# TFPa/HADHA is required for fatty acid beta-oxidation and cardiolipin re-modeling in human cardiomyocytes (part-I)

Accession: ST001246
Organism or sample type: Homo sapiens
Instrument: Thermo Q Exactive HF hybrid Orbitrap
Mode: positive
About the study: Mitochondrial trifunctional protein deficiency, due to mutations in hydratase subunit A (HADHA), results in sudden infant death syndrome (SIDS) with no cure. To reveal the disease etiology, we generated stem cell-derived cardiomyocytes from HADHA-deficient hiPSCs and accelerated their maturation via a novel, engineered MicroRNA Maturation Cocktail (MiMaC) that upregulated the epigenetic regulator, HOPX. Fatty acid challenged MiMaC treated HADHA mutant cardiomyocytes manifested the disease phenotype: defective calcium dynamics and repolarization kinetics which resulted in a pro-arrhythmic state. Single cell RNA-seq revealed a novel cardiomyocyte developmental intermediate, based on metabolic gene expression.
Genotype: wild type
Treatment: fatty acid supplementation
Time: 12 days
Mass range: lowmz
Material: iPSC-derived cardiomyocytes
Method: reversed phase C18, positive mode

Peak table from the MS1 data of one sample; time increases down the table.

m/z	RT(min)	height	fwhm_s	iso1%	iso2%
582.593	5.71	1.5e6	5	44	-
559.517	5.71	7.8e5	4	22	-
282.280	5.71	3.4e5	5	-	-
134.384	5.71	3.1e5	4	-	-
515.413	5.71	5.4e5	7	-	-
820.583	5.71	1.8e5	7	-	-
134.381	5.72	4.3e5	4	-	-
581.573	5.72	4.0e5	4	-	-
776.557	5.73	1.8e6	4	53	-
188.136	5.73	1.2e6	4	-	-
188.142	5.73	8.2e5	4	-	-
188.387	5.73	5.5e5	4	-	-
188.392	5.73	3.9e5	4	-	-
888.647	5.73	3.7e5	7	-	-
214.071	5.73	2.0e5	4	-	-
540.536	5.74	6.3e5	4	-	-
186.653	5.75	1.4e6	5	-	-
186.899	5.75	1.1e6	5	-	-
186.904	5.75	6.8e5	4	-	-
533.443	5.75	6.2e5	7	-	-
808.622	5.75	4.1e5	4	40	-
192.648	5.75	2.7e5	4	-	-
187.150	5.75	2.4e5	4	-	-
158.023	5.75	1.9e5	14	-	-
800.614	5.77	5.3e5	6	47	-
792.590	5.78	5.5e5	5	70	-
242.121	5.78	3.1e5	9	-	-
808.583	5.78	2.2e5	3	-	-
864.573	5.78	5.6e5	4	-	-
413.266	5.78	4.3e5	6	26	-
784.622	5.78	1.7e5	2	-	-
634.541	5.79	9.8e5	3	41	-
822.538	5.79	2.4e5	2	-	-
338.233	5.79	2.1e5	5	-	-
352.248	5.80	4.5e5	8	-	-
131.162	5.80	2.0e6	26	-	-
800.556	5.80	9.6e5	4	49	-
436.342	5.80	7.6e5	8	-	-
138.091	5.80	1.7e5	5	-	-
214.099	5.81	7.2e5	13	-	-
732.589	5.81	5.8e5	5	41	-
187.062	5.81	4.9e5	9	-	-
199.152	5.81	4.4e5	5	-	-
777.559	5.81	4.2e5	4	-	-
302.144	5.81	3.5e5	6	-	-
639.496	5.81	3.2e5	2	-	-
214.105	5.81	3.2e5	7	-	-
381.283	5.81	3.0e5	7	-	-
199.158	5.81	2.7e5	4	-	-
865.575	5.81	2.6e5	4	-	-
199.403	5.81	2.2e5	4	-	-
259.147	5.81	1.8e5	4	-	-
575.520	5.82	1.5e6	4	25	-
698.510	5.82	5.8e5	3	43	-
722.528	5.82	3.3e5	4	-	-
152.047	5.82	2.7e5	7	-	-
228.105	5.83	3.9e5	9	-	-
590.491	5.83	2.4e5	3	-	-
798.540	5.83	1.8e5	3	-	-
848.693	5.83	1.8e5	3	-	-
1126.044	5.83	1.0e6	3	85	37
707.491	5.83	8.4e5	3	-	-
596.572	5.83	8.0e5	4	-	-
653.656	5.83	5.1e5	4	45	-
437.346	5.83	2.3e5	4	-	-
848.503	5.83	1.9e5	3	-	-
723.510	5.83	1.8e5	2	-	-
301.141	5.84	1.7e6	7	-	-
685.436	5.84	1.3e6	4	51	13
325.220	5.84	5.5e5	7	-	-
188.055	5.84	3.2e5	8	-	-
195.123	5.84	3.1e5	3	-	-
775.631	5.84	2.8e5	5	-	-
736.543	5.85	1.0e6	4	47	16
639.640	5.85	8.7e5	4	58	-
746.507	5.85	4.3e5	2	-	-
210.058	5.85	2.3e5	6	-	-
258.098	5.85	2.2e5	9	-	-
170.117	5.85	2.0e5	3	-	-
540.535	5.85	1.1e6	4	40	-
236.168	5.85	7.1e5	11	-	-
135.084	5.85	4.7e5	19	-	-
847.690	5.85	3.9e5	6	-	-
597.574	5.85	2.9e5	2	-	-
165.860	5.85	2.3e5	4	-	-
493.408	5.85	2.2e5	3	-	-
464.374	5.85	1.9e5	3	-	-
338.342	5.85	1.9e5	3	-	-
860.614	5.86	9.6e5	3	49	-
792.552	5.86	8.7e5	2	35	-
492.405	5.86	4.0e5	9	-	-
479.392	5.86	3.9e5	9	-	-
808.623	5.86	3.4e5	3	-	-
608.525	5.86	2.8e5	3	-	-
121.028	5.86	2.3e5	2	-	-
323.197	5.86	1.8e5	3	-	-
192.138	5.87	3.4e5	7	-	-
175.637	5.87	3.3e5	4	-	-
789.649	5.87	2.5e5	3	-	-
804.590	5.87	2.5e5	2	-	-
872.674	5.87	2.0e5	2	-	-
801.619	5.87	1.9e5	2	-	-
462.298	5.87	1.7e5	2	-	-
175.632	5.88	5.6e5	4	-	-
209.660	5.88	3.4e5	4	-	-
415.212	5.88	2.3e5	2	-	-
175.884	5.88	2.3e5	5	-	-
740.559	5.88	2.4e5	5	-	-
758.606	5.89	9.4e5	4	-	-
191.070	5.89	6.5e5	10	-	-
561.524	5.89	3.5e5	3	-	-
214.074	5.89	3.3e5	5	-	-
209.905	5.89	3.0e5	3	-	-
782.625	5.89	2.1e5	2	-	-
188.136	5.90	1.9e6	4	-	-
864.647	5.90	1.3e6	8	58	-
188.142	5.90	1.2e6	4	-	-
188.387	5.90	8.5e5	4	-	-
678.543	5.90	7.9e5	5	35	-
611.539	5.90	6.0e5	3	-	-
188.392	5.90	5.7e5	4	-	-
189.906	5.90	5.2e5	5	-	-
209.654	5.90	5.2e5	4	-	-
732.553	5.90	3.9e5	3	-	-
189.911	5.90	3.8e5	4	-	-
734.603	5.90	2.8e5	4	-	-
190.157	5.90	2.8e5	4	-	-
203.151	5.90	2.5e5	4	-	-
188.638	5.90	1.9e5	4	-	-
142.004	5.90	2.7e5	7	-	-
214.102	5.92	9.2e5	16	-	-
732.590	5.93	5.3e5	3	27	-
484.282	5.93	4.2e5	4	-	-
393.290	5.93	3.1e5	3	-	-
125.000	5.93	3.1e5	3	-	-
866.653	5.93	2.8e5	3	-	-
767.577	5.94	3.6e5	4	58	-
781.620	5.94	3.6e5	7	33	-
775.543	5.95	1.6e6	7	-	-
190.652	5.95	1.4e6	4	-	-
190.897	5.95	1.0e6	4	-	-
800.555	5.95	6.8e5	3	62	-
190.903	5.95	6.0e5	4	-	-
638.656	5.95	4.5e5	4	61	-
660.557	5.95	3.4e5	2	41	-
774.093	5.95	2.6e5	2	-	-
756.856	5.95	2.4e5	3	-	-
750.540	5.96	9.3e5	3	45	-
652.671	5.96	2.8e5	2	-	-
726.541	5.96	2.7e5	2	-	-
447.347	5.97	1.9e5	8	-	-
492.404	5.97	4.1e5	4	-	-
413.266	5.97	2.6e5	5	-	-
338.233	5.97	1.7e5	5	-	-
807.634	5.98	3.1e5	4	-	-
202.914	5.98	2.9e5	4	-	-
302.144	5.98	2.9e5	4	-	-
210.058	5.98	2.4e5	2	-	-
787.101	5.99	3.5e5	3	-	-
798.092	5.99	3.3e5	2	-	-
816.370	5.99	2.3e5	1	-	-
868.555	5.99	2.2e5	2	-	-
822.123	5.99	2.1e5	3	-	-
202.919	5.99	1.9e5	4	-	-
139.123	6.00	3.6e5	13	-	-
131.162	6.00	2.0e6	7	-	-
160.023	6.00	4.4e5	3	-	-
840.572	6.00	2.7e5	5	-	-
811.100	6.01	1.1e6	4	-	-
826.572	6.01	4.7e5	7	68	-
816.395	6.02	4.4e5	3	-	-
756.580	6.02	4.1e5	3	-	-
734.604	6.02	3.2e5	5	-	-
808.637	6.02	2.4e5	3	-	-
799.603	6.03	1.5e6	4	116	-
304.211	6.03	5.5e5	9	-	-
788.214	6.03	3.3e5	3	-	-
818.592	6.03	2.0e6	5	43	-
197.407	6.03	1.4e6	5	-	-
184.073	6.03	1.1e6	7	-	-
1193.911	6.03	5.1e5	3	72	-
782.568	6.04	6.6e5	4	-	-
845.610	6.04	6.5e5	3	-	-
794.738	6.04	4.8e5	5	-	-
812.103	6.04	4.6e5	3	-	-
130.163	6.04	2.1e5	8	-	-
766.574	6.05	5.8e5	5	66	-
781.595	6.05	3.1e5	4	-	-
558.510	6.05	2.9e5	4	-	-
832.653	6.05	2.8e5	6	-	-
166.098	6.06	3.4e5	28	-	-
783.571	6.07	2.2e5	9	-	-
638.655	6.08	8.8e5	5	47	-
214.074	6.08	3.2e5	8	-	-
214.953	6.08	1.9e5	2	-	-
818.564	6.08	1.5e6	3	52	13
864.648	6.08	1.2e6	4	61	-
839.634	6.08	8.9e5	5	-	-
840.547	6.08	3.2e5	3	-	-
652.672	6.08	3.1e5	3	-	-
203.655	6.08	2.8e5	6	-	-
826.632	6.08	2.6e5	5	-	-
199.143	6.08	2.0e5	4	-	-
1072.308	6.09	2.2e5	3	97	-
142.996	6.09	1.7e5	4	-	-
792.551	6.10	1.4e6	4	46	17
447.347	6.10	2.4e5	19	-	-
848.653	6.10	1.6e5	3	-	-
716.558	6.10	3.2e5	4	-	-
1074.305	6.10	2.4e5	3	-	-
823.603	6.10	2.2e5	5	-	-
822.598	6.10	2.2e5	4	-	-
836.614	6.11	2.1e6	4	51	-
279.152	6.11	4.1e5	5	-	-
704.618	6.11	2.8e5	3	-	-
301.216	6.11	1.9e5	5	-	-
662.570	6.12	1.1e6	7	43	14
655.470	6.12	5.5e5	3	38	-
663.454	6.12	4.6e5	14	-	-
313.274	6.12	3.8e5	5	-	-
617.514	6.12	3.0e5	3	23	-
776.616	6.12	2.8e5	5	54	-
820.620	6.13	6.4e5	4	49	-
764.517	6.13	6.4e5	4	-	-
718.634	6.13	2.9e5	4	62	-
524.540	6.14	4.1e5	4	49	-
783.635	6.14	2.4e5	4	65	-
414.270	6.14	2.1e5	6	-	-
761.652	6.15	1.5e6	5	48	13
778.574	6.15	1.1e6	4	48	-
684.203	6.15	7.9e5	4	63	50
686.572	6.15	6.2e5	8	-	-
800.556	6.15	3.3e5	4	37	-
765.521	6.15	2.9e5	4	40	-
579.535	6.15	2.1e5	4	57	-
214.109	6.15	2.1e5	4	-	-
210.058	6.15	2.0e5	4	-	-
151.027	6.15	1.8e5	2	-	-
696.650	6.15	1.8e5	4	-	-
653.655	6.15	9.9e5	4	53	14
844.615	6.15	9.0e5	5	-	-
589.480	6.15	6.4e5	7	35	-
846.634	6.15	5.1e5	3	35	-
787.668	6.15	5.0e5	6	-	-
550.547	6.15	3.7e5	2	-	-
691.527	6.15	3.3e5	4	66	-
611.589	6.15	3.1e5	4	-	-
604.506	6.15	2.8e5	4	-	-
837.685	6.15	2.4e5	6	-	-
317.115	6.15	2.3e5	6	-	-
890.663	6.15	2.1e5	6	72	-
625.601	6.15	2.1e5	4	-	-
1154.076	6.16	8.9e5	3	90	-
665.512	6.17	2.1e6	4	50	12
667.671	6.17	4.8e5	4	49	-
687.573	6.17	3.4e5	7	-	-
681.485	6.17	2.7e5	5	44	-
214.069	6.17	2.3e5	7	-	-
624.604	6.17	2.1e5	3	-	-
435.322	6.17	1.9e5	7	-	-
610.588	6.18	1.0e6	4	-	-
688.588	6.18	5.9e5	3	38	-
778.617	6.18	4.8e5	5	44	-
750.557	6.18	3.1e5	8	51	-
735.573	6.19	2.1e5	5	-	-
533.443	6.19	1.7e5	7	-	-
236.168	6.20	9.9e5	26	-	-
584.525	6.20	8.2e5	8	45	-
279.152	6.20	4.7e5	3	-	-
716.559	6.20	3.6e5	4	42	-
575.551	6.20	2.5e5	2	-	-
680.481	6.20	1.9e5	12	-	-
190.050	6.20	1.8e5	6	-	-
776.556	6.21	1.4e6	7	50	-
605.550	6.21	6.1e5	4	42	-
186.639	6.21	5.3e5	4	-	-
756.632	6.21	4.1e5	4	38	-
186.644	6.21	3.6e5	4	-	-
186.890	6.21	2.7e5	4	-	-
759.637	6.21	2.1e5	4	-	-
848.652	6.21	1.9e5	8	-	-
784.524	6.21	1.7e5	4	-	-
186.895	6.21	1.7e5	4	-	-
790.529	6.22	5.5e5	7	49	14
532.439	6.22	4.1e5	13	-	-
393.290	6.22	2.7e5	13	-	-
572.538	6.22	2.2e5	4	31	-
813.684	6.23	1.1e6	4	46	16
773.655	6.23	8.6e5	3	53	15
805.679	6.23	4.3e5	4	46	-
842.654	6.23	3.9e5	7	-	-
637.661	6.23	2.2e5	4	36	-
784.585	6.24	3.9e5	5	43	-
337.274	6.24	2.9e5	4	-	-
821.651	6.24	2.7e5	4	-	-
198.177	6.24	2.6e5	3	-	-
279.141	6.24	2.2e5	24	-	-
575.503	6.25	6.0e5	4	43	-
313.274	6.25	4.9e5	4	-	-
666.603	6.25	1.8e5	3	-	-
825.656	6.26	1.7e6	4	-	-
638.573	6.26	1.2e6	4	41	9
631.470	6.26	6.1e5	4	41	-
853.677	6.26	5.8e5	3	53	-
768.588	6.26	5.7e5	4	43	-
822.600	6.26	5.0e5	4	59	-
846.634	6.26	4.4e5	3	51	-
135.084	6.26	4.4e5	10	13	-
794.566	6.26	4.2e5	6	56	-
680.619	6.26	3.4e5	4	49	-
694.634	6.26	3.4e5	4	63	-
464.373	6.26	2.5e5	16	-	-
798.539	6.26	2.4e5	4	49	-
493.408	6.26	2.4e5	11	-	-
827.661	6.26	2.2e5	5	-	-
808.665	6.26	1.7e5	3	-	-
415.212	6.26	1.7e5	12	-	-
592.566	6.27	5.0e5	4	50	-
371.240	6.27	3.4e5	12	-	-
210.058	6.27	1.7e5	8	-	-
196.159	6.27	1.7e5	15	-	-
436.342	6.28	1.3e6	27	-	-
830.648	6.28	6.0e5	4	50	18
799.637	6.28	4.3e5	10	-	-
435.322	6.28	2.9e5	7	-	-
614.548	6.28	2.6e5	4	56	-
699.553	6.28	1.9e5	3	65	-
574.556	6.28	1.6e5	4	-	-
323.197	6.29	3.1e5	18	-	-
279.177	6.29	2.1e5	17	-	-
216.923	6.29	1.8e5	5	-	-
129.102	6.30	6.0e5	28	-	-
214.105	6.30	3.7e5	7	-	-
158.154	6.30	1.7e5	3	-	-
618.582	6.30	2.2e5	4	48	-
225.209	6.30	1.7e5	5	-	-
226.951	6.30	1.7e5	5	-	-
303.147	6.30	1.6e5	4	-	-
664.589	6.31	7.1e5	4	54	-
437.345	6.31	3.7e5	19	-	-
657.485	6.31	3.3e5	4	48	-
706.634	6.31	2.2e5	3	-	-
757.593	6.31	2.1e5	4	-	-
663.567	6.32	2.5e5	5	-	-
601.519	6.32	2.4e5	4	52	-
130.165	6.32	2.1e5	17	-	-
211.194	6.32	2.1e5	6	-	-
721.655	6.32	1.7e5	2	-	-
196.180	6.32	1.7e5	3	-	-
794.604	6.32	8.6e5	5	47	-
720.650	6.32	2.1e5	4	-	-
214.146	6.32	1.7e5	4	-	-
790.561	6.32	1.7e5	5	-	-
214.071	6.33	2.4e5	5	-	-
802.633	6.33	1.9e5	6	-	-
786.601	6.35	1.7e5	4	-	-
824.554	6.36	8.5e5	7	-	-
195.157	6.36	3.0e5	257	-	-
822.637	6.36	2.9e5	5	54	-
279.145	6.36	2.6e5	12	-	-
198.177	6.36	2.4e5	4	-	-
660.556	6.36	2.0e5	4	-	-
848.654	6.36	3.7e5	4	47	-
230.140	6.36	3.7e5	245	-	-
350.254	6.36	2.8e5	19	-	-
187.152	6.36	2.3e5	4	-	-
419.316	6.36	2.0e5	4	-	-
799.673	6.36	1.8e5	3	33	-
862.630	6.37	7.0e5	4	55	12
644.598	6.37	3.5e5	3	50	-
195.144	6.37	2.1e5	4	-	-
550.629	6.37	1.8e5	4	-	-
196.159	6.37	1.8e5	3	-	-
135.084	6.38	4.6e5	8	-	-
1156.769	6.38	1.5e6	4	77	31
866.664	6.38	5.6e5	5	65	-
1134.786	6.38	5.4e5	4	82	41
776.556	6.38	5.3e5	4	47	-
1154.113	6.38	3.9e5	4	-	-
796.620	6.38	3.8e5	9	-	-
163.165	6.38	3.2e5	4	-	-
1108.771	6.38	2.6e5	4	-	-
638.656	6.39	1.7e6	5	46	15
141.389	6.39	1.1e6	4	-	-
141.392	6.39	6.8e5	4	-	-
1130.754	6.39	6.1e5	4	72	30
130.162	6.39	4.4e5	5	-	-
141.640	6.39	4.0e5	4	-	-
282.280	6.39	3.4e5	5	-	-
680.703	6.39	2.7e5	4	55	-
141.643	6.39	2.5e5	4	-	-
825.557	6.40	5.3e5	7	-	-
609.604	6.40	1.8e6	5	-	-
1130.126	6.40	1.3e6	4	91	38
1152.107	6.40	1.2e6	4	79	-
623.620	6.40	4.8e5	6	-	-
310.312	6.40	2.4e5	5	-	-
163.169	6.40	2.3e5	4	-	-
1109.774	6.40	2.2e5	3	-	-
694.719	6.40	2.1e5	3	-	-
